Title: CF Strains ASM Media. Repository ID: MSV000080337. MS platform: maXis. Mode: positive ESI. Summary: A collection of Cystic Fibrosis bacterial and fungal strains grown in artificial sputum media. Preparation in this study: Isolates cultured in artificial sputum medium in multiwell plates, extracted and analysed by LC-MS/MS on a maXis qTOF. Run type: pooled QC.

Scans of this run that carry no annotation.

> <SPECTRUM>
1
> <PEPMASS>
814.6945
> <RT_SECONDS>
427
|m/z|相対強度|
|---|---|
|98.9851|201|
|121.9559|140|
|169.0188|85|
|177.9358|87|
|179.1178|68|
|184.0743|1000|
|184.1058|144|
|187.0657|65|
|194.0768|87|
|228.1782|107|
|319.0127|122|
|369.3517|131|
|375.2546|72|
|380.7930|105|
|400.8172|72|
|407.3665|90|
|423.2254|85|
|459.8627|57|
|551.4857|100|
|553.1815|79|
|567.8222|98|
|573.4683|76|
|574.8305|74|
|575.4974|100|
|603.2350|65|
|627.7141|72|
|638.7539|133|
|660.8514|94|
|673.9258|57|
|676.6274|79|
|720.9778|65|
|757.3141|63|
|779.5703|76|
|800.2693|81|
|810.4631|98|
|813.0513|57|
$$$$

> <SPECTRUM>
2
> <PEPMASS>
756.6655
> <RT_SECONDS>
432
|m/z|相対強度|
|---|---|
|86.0925|141|
|136.0926|161|
|184.0722|1000|
|185.0754|118|
|203.0795|96|
|217.0276|108|
|231.0943|116|
|244.0940|136|
|247.0705|136|
|248.1043|96|
|293.1884|91|
|380.0720|131|
|387.2479|116|
|397.2199|128|
|442.9279|139|
|443.1455|141|
|471.0389|111|
|474.1767|141|
|497.1650|88|
|570.2361|86|
|578.7982|91|
|590.7385|103|
|605.3170|88|
|634.5010|103|
|640.0662|103|
|644.0151|108|
|662.9741|98|
|663.2352|108|
|664.9359|134|
|679.2519|118|
|680.9263|93|
|691.0214|134|
|700.5330|118|
|716.8530|121|
|749.4304|91|
|753.3701|86|
$$$$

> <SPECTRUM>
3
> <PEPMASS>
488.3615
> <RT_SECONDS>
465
|m/z|相対強度|
|---|---|
|80.9481|570|
|105.0339|333|
|149.0101|407|
|164.9321|407|
|175.1256|267|
|210.9530|289|
|216.9162|333|
|247.2314|503|
|256.8659|467|
|285.1802|222|
|297.2561|378|
|301.1311|237|
|305.1494|437|
|312.3024|378|
|325.9629|237|
|349.0396|222|
|355.1980|333|
|373.2510|193|
|391.2283|311|
|429.2418|311|
|482.4972|274|
|485.8696|289|
|488.3602|1000|
$$$$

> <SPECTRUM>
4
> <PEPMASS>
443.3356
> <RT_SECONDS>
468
|m/z|相対強度|
|---|---|
|140.9588|109|
|163.9914|86|
|173.0510|96|
|192.1541|135|
|200.1665|51|
|218.9499|79|
|226.9338|86|
|233.9769|86|
|244.9301|64|
|247.2533|64|
|261.1496|85|
|264.2685|94|
|307.1110|62|
|324.3320|45|
|338.9929|90|
|353.0994|77|
|374.0964|60|
|375.7515|71|
|381.0007|133|
|381.9032|79|
|397.2870|96|
|399.2428|56|
|426.9838|51|
|439.2038|53|
|443.3360|1000|
$$$$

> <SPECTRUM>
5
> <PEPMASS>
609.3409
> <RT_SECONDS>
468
|m/z|相対強度|
|---|---|
|80.9481|108|
|115.0321|118|
|164.9296|124|
|164.9985|82|
|195.9645|56|
|235.0058|116|
|240.2580|78|
|242.2804|208|
|248.9942|74|
|263.1620|146|
|282.2805|124|
|304.2334|66|
|313.0547|86|
|323.1839|82|
|329.0063|90|
|357.1414|92|
|358.0699|84|
|382.2996|106|
|407.8883|58|
|423.1682|66|
|424.9366|78|
|425.4065|94|
|430.9774|70|
|440.8384|152|
|460.2080|56|
|469.7840|72|
|471.2803|66|
|506.2925|98|
|521.0016|72|
|535.1393|56|
|548.3624|72|
|551.3270|72|
|560.3674|80|
|607.4509|70|
|609.3351|1000|
$$$$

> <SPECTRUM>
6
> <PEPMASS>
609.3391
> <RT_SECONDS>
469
|m/z|相対強度|
|---|---|
|82.9419|54|
|114.1043|100|
|115.9571|69|
|121.0902|71|
|133.9788|84|
|177.1385|112|
|184.0724|85|
|198.9168|63|
|203.0368|75|
|207.0932|54|
|208.9310|78|
|219.1440|78|
|222.8823|59|
|249.1949|87|
|267.7277|54|
|268.9944|50|
|282.2838|51|
|285.0257|62|
|311.2950|57|
|321.2319|72|
|339.3552|49|
|362.3480|69|
|384.2531|94|
|386.9894|78|
|421.2022|81|
|445.8651|84|
|454.8589|60|
|473.1981|57|
|508.9886|69|
|513.2084|82|
|527.0125|66|
|561.6149|66|
|589.1399|78|
|593.0062|59|
|607.2449|54|
|609.3434|1000|
$$$$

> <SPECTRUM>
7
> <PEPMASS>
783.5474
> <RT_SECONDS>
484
|m/z|相対強度|
|---|---|
|111.1131|98|
|118.0930|125|
|124.0835|102|
|141.0768|81|
|158.9095|79|
|166.0598|104|
|168.0433|148|
|177.0088|83|
|178.1134|146|
|184.0726|1000|
|185.0698|92|
|328.1269|96|
|331.3358|86|
|334.2368|129|
|399.7193|148|
|438.2833|90|
|471.2325|86|
|542.4554|121|
|543.5085|111|
|547.3571|86|
|559.2147|83|
|573.5393|83|
|597.4880|79|
|597.8080|138|
|599.4714|115|
|601.4987|92|
|643.5806|109|
|646.5796|123|
|647.5707|86|
|666.4960|86|
|667.4718|94|
|689.6254|92|
|722.4513|100|
|722.5571|115|
|723.5011|96|
|725.5470|257|
$$$$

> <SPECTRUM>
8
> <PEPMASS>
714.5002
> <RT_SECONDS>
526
|m/z|相対強度|
|---|---|
|97.0956|52|
|109.1015|62|
|121.0991|60|
|123.1222|47|
|125.0991|75|
|151.1532|54|
|165.0037|61|
|180.0422|52|
|184.0744|145|
|191.1799|51|
|239.2361|125|
|244.8648|57|
|247.2377|55|
|266.2565|49|
|282.1304|55|
|282.2802|65|
|283.2768|59|
|301.0040|48|
|313.2685|63|
|314.2729|48|
|322.2091|49|
|339.2984|62|
|342.0596|52|
|347.0372|52|
|399.2054|54|
|526.6342|72|
|574.5400|48|
|575.4999|124|
|576.4921|49|
|577.3642|61|
|577.5162|1000|
|578.5223|161|
|578.8459|48|
|613.4479|68|
|655.4612|53|
|670.4370|53|
$$$$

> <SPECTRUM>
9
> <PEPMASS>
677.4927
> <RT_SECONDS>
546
|m/z|相対強度|
|---|---|
|60.9683|105|
|87.0450|134|
|101.0926|136|
|117.0903|140|
|146.0930|167|
|146.1147|138|
|156.8139|100|
|157.1203|145|
|174.1220|163|
|175.1328|332|
|176.1403|127|
|204.1514|138|
|228.9023|109|
|231.1000|96|
|233.1731|98|
|271.9955|120|
|289.1921|98|
|309.2429|143|
|349.2622|116|
|357.4078|140|
|370.9615|127|
|394.2377|125|
|397.3580|102|
|535.4700|100|
|536.4778|98|
|537.5373|105|
|539.4747|102|
|551.3312|118|
|562.5336|129|
|607.3917|332|
|608.3889|200|
|642.5319|127|
|660.6719|118|
|663.4566|1000|
|664.4582|276|
|664.5198|116|
$$$$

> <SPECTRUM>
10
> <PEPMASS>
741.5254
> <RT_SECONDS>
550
|m/z|相対強度|
|---|---|
|95.0808|131|
|120.9655|275|
|124.9955|147|
|135.1158|128|
|137.1266|117|
|139.1100|135|
|157.1256|110|
|163.9687|122|
|164.0083|342|
|176.9933|177|
|184.0742|1000|
|192.0001|142|
|211.0919|156|
|225.0962|119|
|249.2612|119|
|267.2605|115|
|337.1110|108|
|341.3067|108|
|381.2961|209|
|382.3053|454|
|385.2440|117|
|433.2297|122|
|437.2278|172|
|577.5159|296|
|578.5356|183|
|589.5704|115|
|599.5002|135|
|600.2076|122|
|603.5357|807|
|604.2175|119|
|604.5456|323|
|628.6417|108|
|695.9899|110|
|697.4826|186|
|738.5058|115|
|741.5268|227|
$$$$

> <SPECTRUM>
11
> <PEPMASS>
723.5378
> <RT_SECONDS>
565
|m/z|相対強度|
|---|---|
|81.0286|112|
|115.0769|100|
|117.0904|120|
|145.0834|99|
|146.1052|95|
|157.1030|104|
|175.1299|95|
|184.0726|1000|
|185.0765|112|
|186.1246|201|
|215.1457|97|
|234.9997|92|
|241.1370|118|
|244.1654|215|
|273.2036|123|
|337.2668|95|
|340.2971|94|
|384.9666|100|
|389.2650|94|
|493.3029|91|
|516.0181|94|
|551.3297|129|
|577.5200|236|
|578.5179|518|
|579.5257|495|
|580.5183|121|
|605.5526|125|
|606.5551|139|
|685.3683|159|
|685.4341|607|
|686.4362|233|
|686.5449|100|
|687.4463|97|
|720.5549|243|
|720.5757|157|
|721.6541|92|
$$$$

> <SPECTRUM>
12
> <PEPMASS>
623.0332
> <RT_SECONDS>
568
|m/z|相対強度|
|---|---|
|87.0395|147|
|106.0448|118|
|123.9923|110|
|125.9862|182|
|164.9627|116|
|251.0908|118|
|252.2658|149|
|259.0913|116|
|264.2670|306|
|265.9515|138|
|265.9937|125|
|269.9364|182|
|288.9373|155|
|310.3103|180|
|311.2810|116|
|329.9515|171|
|331.9568|212|
|333.9463|112|
|349.9659|118|
|353.9534|265|
|371.9657|131|
|393.9722|133|
|413.9687|328|
|455.9864|249|
|456.9904|168|
|475.9930|346|
|477.9937|459|
|496.0351|138|
|540.0057|1000|
|541.0264|204|
|558.0211|249|
|559.0185|160|
|619.3650|144|
|621.0482|127|
|621.4231|147|
|623.0315|994|
$$$$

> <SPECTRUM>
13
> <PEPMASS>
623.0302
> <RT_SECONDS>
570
|m/z|相対強度|
|---|---|
|125.9918|149|
|133.0900|99|
|158.0437|108|
|186.0070|111|
|186.9761|94|
|223.0696|103|
|260.1678|103|
|264.2658|306|
|265.2696|132|
|282.2805|139|
|287.9448|217|
|291.9406|173|
|309.9531|105|
|310.9832|99|
|331.9578|212|
|351.9604|139|
|393.9737|202|
|395.9638|191|
|411.9898|135|
|413.9748|132|
|414.9685|129|
|415.9711|111|
|455.9899|202|
|457.9961|102|
|466.2108|95|
|475.9897|309|
|477.9921|353|
|540.0070|1000|
|540.0824|129|
|541.0051|227|
|558.0229|188|
|602.0187|112|
|604.6082|97|
|608.1227|103|
|612.9706|100|
|623.0335|923|
$$$$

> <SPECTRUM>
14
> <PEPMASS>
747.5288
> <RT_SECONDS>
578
|m/z|相対強度|
|---|---|
|81.0662|201|
|83.0832|139|
|99.0781|117|
|105.0685|117|
|115.0731|119|
|117.0888|389|
|118.0925|121|
|133.0784|143|
|146.9812|135|
|175.1314|320|
|184.0713|574|
|186.1256|309|
|204.1573|148|
|215.1419|125|
|227.1315|117|
|228.9116|143|
|233.1717|625|
|262.1980|143|
|271.2129|117|
|274.1968|117|
|291.2147|199|
|302.1981|135|
|306.2791|178|
|364.9866|121|
|479.3325|117|
|575.5219|121|
|599.1507|121|
|603.5364|1000|
|604.5389|508|
|605.5474|988|
|605.9723|129|
|606.5483|203|
|607.5582|207|
|663.4482|131|
|726.4594|121|
|744.5901|125|
$$$$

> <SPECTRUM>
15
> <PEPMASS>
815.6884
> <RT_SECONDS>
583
|m/z|相対強度|
|---|---|
|86.0925|50|
|130.9315|46|
|146.9788|43|
|178.2224|44|
|183.9818|64|
|184.0726|1000|
|185.0747|105|
|185.0971|41|
|207.9920|77|
|247.2440|53|
|253.2648|49|
|264.2715|150|
|265.2749|47|
|282.2762|42|
|284.2948|54|
|296.1263|43|
|317.1764|45|
|337.1253|47|
|418.1780|41|
|604.5924|59|
|605.5517|51|
|616.5981|48|
|617.6053|50|
|618.6159|50|
|628.5232|41|
|633.5707|65|
|634.6114|41|
|636.6409|44|
|644.9032|41|
|671.6060|53|
|748.5164|50|
|754.3906|68|
|778.3804|41|
|778.4221|41|
|811.5787|47|
|812.6045|102|
$$$$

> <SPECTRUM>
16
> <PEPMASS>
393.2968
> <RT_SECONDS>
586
|m/z|相対強度|
|---|---|
|99.0444|78|
|120.0860|57|
|121.0242|54|
|135.1155|50|
|149.0233|1000|
|149.0484|42|
|150.0256|169|
|166.0931|55|
|167.0346|52|
|175.1439|81|
|177.1649|42|
|184.0744|105|
|202.1088|52|
|232.9653|45|
|245.1073|67|
|251.1411|77|
|275.1125|66|
|345.1693|55|
|348.3861|44|
|374.2654|56|
|391.1456|43|
|393.2911|86|
$$$$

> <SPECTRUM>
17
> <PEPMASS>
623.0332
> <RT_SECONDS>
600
|m/z|相対強度|
|---|---|
|123.9973|130|
|203.1285|80|
|252.2662|160|
|264.2672|468|
|265.2718|127|
|282.2780|147|
|289.9402|250|
|290.9221|108|
|331.9516|134|
|374.0236|81|
|393.9770|408|
|394.7437|101|
|395.9666|174|
|413.9791|127|
|415.9734|312|
|430.6641|94|
|448.2949|81|
|455.9872|292|
|457.9872|101|
|475.9912|184|
|477.9904|256|
|478.9778|118|
|479.0081|95|
|540.0079|1000|
|542.9995|81|
|557.7873|83|
|558.0197|220|
|559.0076|89|
|567.0507|92|
|573.3607|94|
|583.3840|81|
|588.3542|87|
|604.5999|87|
|619.3691|121|
|620.3646|143|
|623.0339|833|
$$$$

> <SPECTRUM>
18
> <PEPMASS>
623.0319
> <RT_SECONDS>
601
|m/z|相対強度|
|---|---|
|79.0050|85|
|112.0192|100|
|125.9919|116|
|141.8950|88|
|189.0256|82|
|248.9190|89|
|252.2669|217|
|260.7579|87|
|264.2663|331|
|266.9315|82|
|269.9423|126|
|270.0018|100|
|274.9329|98|
|282.2768|178|
|288.9896|89|
|289.9994|94|
|291.9457|98|
|292.9194|133|
|331.9464|134|
|351.9602|90|
|352.9407|141|
|373.9686|119|
|391.9797|149|
|393.9710|155|
|413.9756|123|
|415.9702|178|
|416.9620|134|
|455.9858|230|
|457.9749|85|
|475.9899|403|
|477.9899|212|
|516.1806|79|
|540.0070|969|
|541.0131|273|
|558.0130|458|
|623.0338|1000|
$$$$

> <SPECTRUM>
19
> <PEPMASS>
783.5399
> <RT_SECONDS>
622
|m/z|相対強度|
|---|---|
|49.9876|241|
|87.0420|1000|
|115.0732|191|
|117.0909|182|
|137.0008|210|
|145.0858|267|
|160.1383|229|
|184.0725|988|
|191.1359|232|
|200.1207|520|
|203.1296|925|
|217.1799|182|
|233.1726|201|
|244.1778|210|
|258.1594|414|
|261.1699|339|
|284.7105|207|
|291.2072|198|
|307.2156|223|
|319.2063|282|
|342.7805|245|
|359.2051|320|
|458.3039|182|
|517.3104|204|
|527.3505|188|
|552.5086|210|
|600.5259|182|
|603.4109|204|
|617.5109|731|
|631.4056|182|
|689.6384|238|
|690.8488|182|
|707.4432|263|
|723.4929|386|
|725.4983|229|
|779.2430|194|
$$$$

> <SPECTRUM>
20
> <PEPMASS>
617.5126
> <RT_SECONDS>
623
|m/z|相対強度|
|---|---|
|48.0433|557|
|86.9968|504|
|133.0876|359|
|134.0893|420|
|191.9558|542|
|215.1807|443|
|262.2548|428|
|264.2768|366|
|268.2648|466|
|282.2773|328|
|289.9434|428|
|290.0009|496|
|291.2107|481|
|291.9356|802|
|292.9297|382|
|310.3069|359|
|313.2799|328|
|331.9532|412|
|341.8611|519|
|349.0991|344|
|355.2993|412|
|357.1489|382|
|361.2933|412|
|413.9812|351|
|475.9821|336|
|476.0523|397|
|477.9889|550|
|526.5109|412|
|540.0061|1000|
|558.0087|374|
|573.3446|481|
|574.3514|534|
|577.0203|344|
|595.7349|496|
|615.5043|428|
|615.5498|504|
$$$$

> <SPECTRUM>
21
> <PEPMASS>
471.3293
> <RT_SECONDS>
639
|m/z|相対強度|
|---|---|
|153.0040|102|
|171.0641|97|
|178.1242|111|
|209.1208|130|
|227.1405|137|
|239.1378|137|
|270.2382|70|
|273.1675|65|
|292.2836|116|
|304.9794|60|
|305.3231|104|
|308.8728|53|
|327.1700|95|
|336.7896|97|
|344.2358|93|
|379.0650|107|
|381.1539|91|
|398.7753|49|
|427.1893|65|
|455.4317|114|
|468.3419|128|
|469.3318|97|
|469.3851|107|
|471.3321|1000|
$$$$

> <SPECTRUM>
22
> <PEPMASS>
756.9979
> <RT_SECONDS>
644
|m/z|相対強度|
|---|---|
|87.0433|76|
|89.0559|78|
|115.0770|53|
|125.0003|76|
|139.0725|68|
|145.1218|60|
|146.9885|50|
|157.1255|46|
|159.2055|50|
|184.0439|70|
|184.0730|1000|
|192.1543|59|
|203.1362|55|
|204.1291|50|
|229.1418|53|
|231.1669|62|
|258.1645|70|
|291.2210|52|
|320.2177|65|
|326.2180|49|
|344.8116|48|
|364.9716|49|
|389.2770|58|
|483.3800|55|
|505.4032|60|
|525.0162|49|
|616.5266|61|
|619.5292|75|
|643.5143|53|
|661.5958|56|
|691.6122|49|
|694.5114|54|
|698.4670|74|
|754.2762|47|
|754.5930|85|
|756.9913|62|
$$$$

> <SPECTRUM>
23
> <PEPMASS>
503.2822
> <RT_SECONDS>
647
|m/z|相対強度|
|---|---|
|119.0794|162|
|145.0977|110|
|157.1029|168|
|159.0449|137|
|162.9950|184|
|182.8993|148|
|184.0760|132|
|190.0874|137|
|197.1684|170|
|204.1572|99|
|205.2095|159|
|206.1046|198|
|213.0165|157|
|238.7382|82|
|252.8736|132|
|255.0023|140|
|278.2670|126|
|320.1391|159|
|388.2770|102|
|399.2545|93|
|407.7958|165|
|415.2300|143|
|431.2662|110|
|437.3559|104|
|445.2482|126|
|452.3187|69|
|456.1741|99|
|457.2753|580|
|457.7548|74|
|458.2817|91|
|459.2744|165|
|463.2021|179|
|484.4552|137|
|500.3832|181|
|501.3295|176|
|503.2845|1000|
$$$$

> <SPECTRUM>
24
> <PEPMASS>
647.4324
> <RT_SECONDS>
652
|m/z|相対強度|
|---|---|
|80.9434|139|
|82.0643|158|
|86.0943|98|
|87.0412|102|
|90.8810|100|
|91.0516|86|
|95.0836|137|
|96.0776|109|
|108.8688|86|
|137.0541|119|
|209.0401|107|
|248.2543|113|
|252.2660|117|
|262.2548|129|
|264.2676|1000|
|265.2726|242|
|266.9897|98|
|277.2398|115|
|282.2845|289|
|289.2022|127|
|292.2900|88|
|301.2827|113|
|311.2562|107|
|352.3487|102|
|361.2626|102|
|377.2400|111|
|586.8018|152|
|587.4231|107|
|588.5125|107|
|601.3841|96|
|628.6123|188|
|631.6292|158|
|642.5671|96|
|644.4077|125|
|645.5482|154|
|647.4352|404|
$$$$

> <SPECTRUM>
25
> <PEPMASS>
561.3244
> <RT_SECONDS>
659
|m/z|相対強度|
|---|---|
|79.0527|117|
|155.0343|98|
|183.0661|271|
|236.2171|90|
|264.2674|354|
|277.9989|80|
|281.2894|121|
|281.3128|84|
|282.2814|422|
|285.2536|70|
|294.7219|68|
|308.2966|96|
|310.3115|160|
|310.3453|125|
|327.3353|88|
|356.2853|88|
|393.2677|84|
|415.3492|127|
|423.3235|88|
|489.0691|90|
|503.2867|82|
|515.3190|272|
|515.3724|176|
|519.4062|84|
|527.5467|78|
|543.4670|72|
|547.3062|78|
|551.4781|104|
|556.7029|76|
|557.2096|76|
|558.3692|119|
|558.5193|180|
|559.3825|406|
|559.4548|80|
|559.5202|514|
|561.3229|1000|
$$$$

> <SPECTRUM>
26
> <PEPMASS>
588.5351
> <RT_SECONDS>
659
|m/z|相対強度|
|---|---|
|90.9740|217|
|210.8952|243|
|216.9308|243|
|239.2361|230|
|241.2820|137|
|264.2691|305|
|274.2988|133|
|277.0941|181|
|299.2850|159|
|313.3009|230|
|321.1643|195|
|353.1591|142|
|438.2794|319|
|441.3226|186|
|461.4327|221|
|479.3018|195|
|530.5598|128|
|531.2606|186|
|531.3980|133|
|532.4204|212|
|549.0375|204|
|550.3985|217|
|550.4778|142|
|583.9598|128|
|584.6182|164|
|585.2479|133|
|585.3008|142|
|585.3441|146|
|585.4641|128|
|586.3497|190|
|586.4941|204|
|586.5587|252|
|588.5387|1000|
$$$$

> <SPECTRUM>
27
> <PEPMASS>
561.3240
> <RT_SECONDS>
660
|m/z|相対強度|
|---|---|
|109.0256|67|
|151.0750|110|
|181.0839|120|
|223.8867|102|
|225.0154|165|
|252.2735|88|
|264.2658|460|
|280.2736|65|
|281.2923|100|
|282.2773|271|
|294.2751|120|
|299.3085|110|
|308.2932|88|
|309.3342|124|
|309.3831|106|
|310.3080|198|
|311.1829|100|
|315.3275|94|
|324.2426|71|
|327.3318|65|
|357.0738|69|
|378.9992|118|
|399.1754|155|
|457.2449|83|
|491.4019|157|
|503.2958|96|
|515.3285|73|
|516.3568|83|
|533.1823|75|
|540.5331|83|
|557.4304|90|
|558.4681|69|
|559.1400|106|
|559.3769|499|
|559.5137|1000|
|561.3195|642|
$$$$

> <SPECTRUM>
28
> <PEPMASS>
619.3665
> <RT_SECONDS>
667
|m/z|相対強度|
|---|---|
|90.9730|247|
|105.9794|231|
|195.1696|255|
|204.9678|294|
|216.9282|239|
|226.9850|200|
|227.1647|208|
|246.9223|349|
|249.1074|251|
|262.2528|737|
|263.2594|208|
|264.2697|259|
|265.3039|231|
|282.2660|200|
|289.9369|224|
|312.1869|204|
|393.9724|670|
|413.9815|322|
|414.9609|200|
|415.9749|345|
|416.9962|247|
|455.9752|212|
|474.0207|247|
|477.9909|741|
|520.2810|212|
|522.8323|208|
|540.0129|412|
|558.0265|349|
|573.3561|247|
|600.6069|208|
|611.5936|302|
|616.5128|243|
|616.5752|263|
|617.4182|231|
|617.5278|274|
|619.3661|1000|
$$$$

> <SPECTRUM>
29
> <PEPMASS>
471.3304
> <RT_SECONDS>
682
|m/z|相対強度|
|---|---|
|93.0681|134|
|121.0995|82|
|129.0192|206|
|135.1185|186|
|180.1069|196|
|205.0428|134|
|231.0528|144|
|246.9668|131|
|249.0611|255|
|257.1028|101|
|260.1910|180|
|281.0806|154|
|287.1823|418|
|295.1054|131|
|316.1870|101|
|327.2360|124|
|327.3079|108|
|347.3125|193|
|369.2233|141|
|400.4169|177|
|411.2531|98|
|413.1217|137|
|427.3059|121|
|469.3465|131|
|469.3766|219|
|471.3315|1000|
$$$$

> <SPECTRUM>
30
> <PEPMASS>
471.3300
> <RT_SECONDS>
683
|m/z|相対強度|
|---|---|
|151.0339|126|
|184.8867|99|
|197.0798|73|
|210.0884|132|
|218.9241|102|
|242.2912|113|
|249.2555|128|
|265.0681|97|
|269.8601|106|
|285.1677|68|
|287.1685|73|
|293.0905|148|
|318.7937|68|
|339.0891|71|
|357.3116|60|
|360.3126|82|
|363.7811|75|
|364.0731|64|
|373.7017|86|
|413.1214|71|
|427.3097|88|
|469.3548|128|
|469.3849|95|
|471.3291|1000|
$$$$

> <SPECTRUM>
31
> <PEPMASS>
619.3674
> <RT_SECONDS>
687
|m/z|相対強度|
|---|---|
|99.0761|196|
|129.9393|188|
|261.1046|184|
|264.2699|436|
|280.2686|216|
|288.9219|192|
|289.9409|224|
|291.9403|228|
|307.2503|220|
|309.9426|252|
|311.0074|192|
|327.9577|216|
|329.0025|184|
|331.9464|196|
|332.9372|228|
|353.9456|240|
|354.9380|216|
|395.9591|208|
|457.9990|236|
|474.2971|180|
|475.9899|580|
|476.1084|188|
|477.9926|400|
|489.2975|204|
|502.7338|228|
|540.0042|496|
|540.1170|208|
|541.0043|184|
|547.3107|272|
|558.0149|220|
|577.5262|192|
|584.5795|196|
|608.1073|232|
|616.3607|188|
|617.4104|200|
|619.3652|1000|
$$$$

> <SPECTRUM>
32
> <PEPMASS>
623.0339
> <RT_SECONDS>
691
|m/z|相対強度|
|---|---|
|68.9223|340|
|99.0783|382|
|106.9641|347|
|181.0121|438|
|210.9535|375|
|233.1785|403|
|241.0388|326|
|249.0325|313|
|264.2708|785|
|273.1089|389|
|282.2779|403|
|283.2807|396|
|287.9504|382|
|314.2031|354|
|346.0129|361|
|350.1332|382|
|352.0179|382|
|352.3797|417|
|393.9667|313|
|395.9657|354|
|457.1897|396|
|475.9876|354|
|477.9915|591|
|491.3061|326|
|510.0489|340|
|513.3945|361|
|540.0064|792|
|558.0264|403|
|558.1686|444|
|563.3749|396|
|585.5813|320|
|619.3696|660|
|620.3724|1000|
|620.5910|465|
|621.4164|500|
|623.0394|723|
$$$$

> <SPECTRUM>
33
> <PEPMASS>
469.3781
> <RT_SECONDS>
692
|m/z|相対強度|
|---|---|
|203.1783|433|
|211.2185|596|
|212.2308|346|
|221.1199|356|
|236.9079|317|
|245.0760|346|
|282.1500|394|
|285.8012|615|
|287.1774|510|
|289.7906|336|
|291.0339|327|
|316.7936|606|
|317.1298|279|
|354.1270|490|
|357.1823|452|
|377.7803|539|
|381.8095|529|
|385.1768|346|
|416.1229|452|
|424.1414|664|
|426.3263|250|
|443.1280|327|
|466.3987|356|
|466.4631|269|
|469.3762|1000|
$$$$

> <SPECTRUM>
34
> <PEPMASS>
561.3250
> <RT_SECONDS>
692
|m/z|相対強度|
|---|---|
|82.9418|101|
|145.0233|111|
|158.9670|123|
|168.0741|120|
|175.0202|132|
|200.0622|106|
|212.1729|135|
|225.8777|103|
|250.9173|132|
|264.2706|113|
|265.2741|125|
|282.2730|226|
|305.1490|96|
|308.2229|130|
|310.3145|188|
|311.3087|142|
|330.8473|111|
|371.2256|118|
|390.1591|99|
|411.2590|91|
|514.3434|137|
|515.1959|123|
|515.3168|132|
|515.6743|123|
|517.3051|125|
|547.4545|108|
|552.9238|113|
|557.5861|149|
|557.8802|108|
|558.4438|94|
|558.5518|135|
|559.2755|96|
|559.3785|486|
|559.5153|324|
|559.5910|127|
|561.3214|1000|
$$$$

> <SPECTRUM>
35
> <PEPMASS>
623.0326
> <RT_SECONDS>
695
|m/z|相対強度|
|---|---|
|89.0538|153|
|178.1609|142|
|181.9512|161|
|215.1627|127|
|221.1581|139|
|222.9799|159|
|229.9559|127|
|268.3030|201|
|282.2766|173|
|283.8987|130|
|295.1925|144|
|311.2944|300|
|316.9561|161|
|329.9618|161|
|331.9559|258|
|351.9641|170|
|353.9529|139|
|393.9688|490|
|395.9679|184|
|413.9776|416|
|456.0460|156|
|457.9795|133|
|475.9908|215|
|477.9910|402|
|538.0438|170|
|540.0092|753|
|540.0699|127|
|558.0160|515|
|564.9211|127|
|604.5967|317|
|605.6431|173|
|617.4014|170|
|620.3702|272|
|620.4874|127|
|620.5446|133|
|623.0306|1000|
$$$$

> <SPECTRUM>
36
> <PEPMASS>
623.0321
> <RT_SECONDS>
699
|m/z|相対強度|
|---|---|
|81.0661|307|
|87.0383|301|
|114.0534|256|
|115.8501|266|
|125.9907|311|
|146.1003|246|
|175.1334|266|
|216.9191|296|
|233.1792|296|
|263.1386|266|
|265.2808|311|
|266.9249|251|
|268.9911|291|
|281.2660|307|
|311.0074|276|
|331.9477|442|
|341.1629|261|
|392.0464|281|
|393.9782|578|
|416.0016|307|
|475.9956|276|
|477.9894|713|
|497.0493|332|
|504.0450|347|
|540.0069|824|
|558.0142|452|
|560.0237|251|
|560.9932|251|
|563.4158|251|
|602.0294|296|
|603.0200|301|
|619.3717|342|
|620.3677|301|
|621.1025|332|
|621.2884|317|
|623.0344|1000|
$$$$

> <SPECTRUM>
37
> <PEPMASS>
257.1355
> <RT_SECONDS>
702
|m/z|相対強度|
|---|---|
|104.0481|123|
|111.9865|123|
|118.0598|167|
|120.0795|101|
|128.0473|106|
|130.0626|142|
|146.0598|403|
|147.0437|177|
|147.0671|351|
|148.0700|155|
|151.9974|69|
|174.0534|120|
|175.0613|1000|
|175.0916|133|
|176.0660|118|
|176.1741|69|
|186.0501|86|
|187.0547|130|
|188.0703|162|
|200.0720|174|
|200.9518|61|
|214.0943|170|
|238.1120|147|
$$$$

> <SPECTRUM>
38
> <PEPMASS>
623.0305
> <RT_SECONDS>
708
|m/z|相対強度|
|---|---|
|111.0437|297|
|125.9926|364|
|144.0910|321|
|175.1304|394|
|208.0292|364|
|218.9139|297|
|247.9344|358|
|253.0342|376|
|266.9307|285|
|274.9404|273|
|287.9454|509|
|332.9544|285|
|336.1358|345|
|351.9563|412|
|354.9910|285|
|363.1346|394|
|369.1329|339|
|373.9711|291|
|393.0261|285|
|395.9715|382|
|413.9799|285|
|455.9863|521|
|456.0201|351|
|477.9930|1000|
|478.8262|503|
|540.0023|388|
|542.0067|345|
|580.5430|291|
|607.6108|333|
|619.3637|545|
|619.6064|394|
|620.3135|333|
|620.3684|430|
|620.6552|303|
|621.3826|533|
|623.0389|963|
$$$$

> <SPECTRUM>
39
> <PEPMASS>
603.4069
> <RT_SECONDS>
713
|m/z|相対強度|
|---|---|
|107.9672|123|
|117.0533|148|
|163.0785|137|
|204.9615|66|
|230.9608|96|
|311.1963|85|
|329.8318|77|
|371.1525|164|
|371.1794|123|
|395.2721|129|
|468.2419|101|
|475.3142|77|
|586.5027|71|
|587.5526|99|
|598.2739|63|
|601.3897|99|
|601.4628|159|
|601.5748|79|
|603.4086|1000|
$$$$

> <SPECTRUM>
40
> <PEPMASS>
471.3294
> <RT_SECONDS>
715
|m/z|相対強度|
|---|---|
|107.9655|112|
|129.0166|157|
|144.9854|128|
|163.0054|150|
|254.2160|121|
|284.2715|92|
|287.1814|74|
|347.0448|108|
|369.3712|52|
|390.4193|78|
|411.1632|101|
|415.3214|105|
|424.8551|146|
|426.3355|87|
|427.3047|67|
|443.1290|78|
|469.2074|54|
|469.3107|94|
|469.3775|135|
|471.3303|1000|
$$$$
